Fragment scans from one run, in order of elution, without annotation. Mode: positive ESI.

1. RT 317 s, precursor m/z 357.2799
91.0536 (610)
93.0730 (647)
114.0968 (999)
119.0845 (647)
121.1020 (647)
122.1032 (777)
133.0638 (592)
175.1460 (740)
181.1219 (592)
203.1378 (777)

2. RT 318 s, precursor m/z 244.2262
81.0706 (114)
83.0866 (77)
121.1009 (44)
226.2113 (79)
227.1949 (81)
227.2118 (81)
228.2023 (68)
233.1120 (65)
242.2849 (63)
244.2286 (999)

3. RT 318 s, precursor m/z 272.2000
159.0669 (106)
160.0706 (19)
172.0750 (86)
173.0802 (16)
184.0736 (44)
185.0804 (20)
186.0869 (17)
254.2449 (21)
270.1865 (79)
272.2001 (999)

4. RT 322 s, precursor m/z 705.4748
155.0839 (93)
173.1351 (93)
243.2118 (99)
261.1808 (141)
321.2586 (78)
355.2625 (141)
357.1490 (119)
357.2791 (999)
358.2756 (305)
373.2738 (156)

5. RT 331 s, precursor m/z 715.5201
117.0905 (999)
175.1298 (503)
233.1729 (603)
291.2204 (365)
353.1922 (176)
371.1668 (265)
385.1728 (245)
419.2175 (152)
713.3733 (344)
715.5226 (506)

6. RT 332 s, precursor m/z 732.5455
131.0718 (221)
197.1307 (155)
199.8445 (100)
217.1048 (111)
297.1850 (105)
386.1852 (103)
584.1948 (100)
677.4478 (97)
716.5263 (105)
732.5503 (999)

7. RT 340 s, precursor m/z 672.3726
155.0102 (93)
162.0761 (845)
163.0782 (99)
173.0203 (96)
339.2872 (994)
340.2928 (314)
493.2837 (171)
609.2913 (119)
669.3093 (223)
672.3703 (999)

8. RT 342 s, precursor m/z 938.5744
237.9705 (30)
280.2589 (34)
313.2732 (999)
314.2766 (145)
325.2731 (67)
454.2904 (672)
455.2934 (172)
456.3028 (34)
466.2963 (87)
493.2851 (29)

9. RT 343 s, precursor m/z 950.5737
184.0733 (67)
294.2830 (69)
313.2802 (99)
325.2733 (540)
326.2793 (104)
448.2826 (90)
449.2851 (70)
466.2931 (999)
467.2979 (309)
918.1589 (55)

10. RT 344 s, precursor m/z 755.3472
131.0835 (163)
133.0844 (253)
143.0932 (157)
197.1284 (198)
513.2846 (181)
635.2922 (157)
693.3489 (404)
753.3657 (733)
753.4941 (237)
755.3488 (999)

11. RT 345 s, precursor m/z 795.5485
133.0848 (40)
175.1322 (40)
313.2732 (131)
371.1554 (46)
447.2867 (39)
454.2947 (159)
455.2927 (63)
466.2864 (52)
793.4920 (159)
795.5425 (999)

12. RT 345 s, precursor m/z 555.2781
89.0553 (98)
159.1171 (96)
177.1083 (101)
190.1255 (120)
195.1358 (120)
337.1617 (113)
435.2323 (129)
553.2947 (256)
553.3251 (122)
555.2804 (999)

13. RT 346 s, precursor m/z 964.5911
143.0362 (23)
216.0627 (30)
282.2728 (45)
313.2723 (471)
314.2793 (74)
394.2349 (25)
436.2807 (36)
454.2929 (999)
455.2951 (223)
869.5765 (36)

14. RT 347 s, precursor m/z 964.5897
155.0122 (29)
216.0612 (33)
282.2716 (43)
313.2740 (517)
314.2751 (85)
315.2814 (27)
436.2842 (117)
454.2925 (999)
455.2971 (209)
869.5751 (34)

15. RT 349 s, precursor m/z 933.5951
313.2733 (465)
314.2735 (112)
339.2894 (999)
340.2932 (155)
454.2935 (628)
455.2965 (312)
476.2784 (142)
480.3085 (654)
481.3069 (148)
929.6029 (252)

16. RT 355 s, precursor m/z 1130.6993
308.2957 (43)
339.2895 (452)
340.2918 (87)
419.2564 (25)
462.2983 (105)
480.3080 (999)
481.3128 (274)
482.3154 (43)

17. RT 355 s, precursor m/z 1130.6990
216.0642 (22)
308.2939 (37)
339.2891 (377)
340.2912 (95)
419.2539 (24)
462.2968 (99)
463.3000 (26)
480.3080 (999)
481.3111 (230)
482.3158 (34)

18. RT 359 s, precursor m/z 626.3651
286.0673 (90)
309.9576 (52)
456.9886 (69)
541.0078 (73)
622.0213 (71)
623.0302 (999)
623.3019 (178)
624.0360 (316)
624.3089 (186)
626.3663 (169)

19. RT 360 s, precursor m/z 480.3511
104.1077 (41)
165.0922 (44)
184.0727 (80)
216.0618 (68)
308.2921 (105)
339.2886 (999)
340.2926 (277)
419.2539 (73)
462.2956 (154)
463.2971 (45)

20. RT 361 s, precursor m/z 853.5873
121.1011 (31)
133.0994 (34)
177.1092 (32)
181.1030 (31)
494.2637 (33)
553.3203 (37)
613.3041 (33)
794.3702 (43)
851.5356 (75)
853.5895 (999)

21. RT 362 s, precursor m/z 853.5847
173.1300 (26)
181.1021 (20)
299.2601 (47)
576.3017 (22)
713.4114 (24)
793.3434 (25)
850.5490 (33)
850.6390 (28)
851.5469 (72)
853.5897 (999)

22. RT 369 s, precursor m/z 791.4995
89.0588 (447)
133.0853 (582)
177.1101 (454)
221.1369 (175)
247.2049 (386)
291.2301 (270)
788.5225 (522)
789.0228 (488)
789.5248 (370)
791.5024 (999)

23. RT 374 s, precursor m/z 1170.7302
322.3084 (32)
353.3046 (563)
354.3080 (121)
476.3127 (123)
494.3245 (999)
495.3276 (325)
496.3354 (45)
1167.7223 (263)
1168.7267 (167)
1170.7380 (32)

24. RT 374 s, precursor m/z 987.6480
133.0858 (33)
247.2002 (32)
322.3094 (54)
353.3051 (452)
354.3075 (110)
476.3145 (117)
494.3235 (999)
495.3268 (316)
496.3278 (37)
987.6541 (156)

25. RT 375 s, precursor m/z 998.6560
216.0640 (22)
322.3125 (51)
353.3051 (549)
354.3074 (118)
476.3127 (82)
494.3233 (999)
495.3278 (237)
496.3341 (46)

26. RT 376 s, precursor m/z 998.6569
279.2669 (25)
322.3103 (56)
353.3049 (504)
354.3084 (122)
355.3128 (26)
433.2753 (38)
476.3129 (71)
494.3231 (999)
495.3278 (265)
496.3301 (43)

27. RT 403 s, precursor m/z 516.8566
89.0587 (852)
117.0920 (741)
133.0834 (999)
166.0880 (509)
175.1326 (656)
188.1030 (570)
210.1175 (515)
232.1252 (760)
508.3370 (987)
508.8442 (882)

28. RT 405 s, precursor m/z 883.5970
89.0579 (14)
133.0878 (42)
183.2142 (14)
862.6224 (23)
879.6475 (63)
880.5007 (16)
880.5760 (15)
880.6420 (28)
881.4965 (31)
883.6008 (999)

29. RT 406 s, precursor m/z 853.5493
611.3574 (20)
671.3757 (22)
791.4141 (34)
795.5504 (84)
796.5384 (46)
797.5504 (26)
849.5909 (28)
850.6072 (22)
851.4399 (145)
853.5493 (999)

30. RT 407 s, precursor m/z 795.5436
89.0583 (19)
90.0657 (9)
177.1155 (10)
791.5973 (35)
792.5961 (31)
793.0439 (6)
793.4385 (10)
793.4924 (12)
793.6052 (9)
795.5465 (999)

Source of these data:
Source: Homo sapiens
MS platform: maXis impact HD
Extract: 90% ethanol-water
Method: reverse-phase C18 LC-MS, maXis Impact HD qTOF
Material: stool (fecal swab)
Dataset: American Gut Phase 1 - Metabolomics
Keywords: human, stool, fecal, metabolome
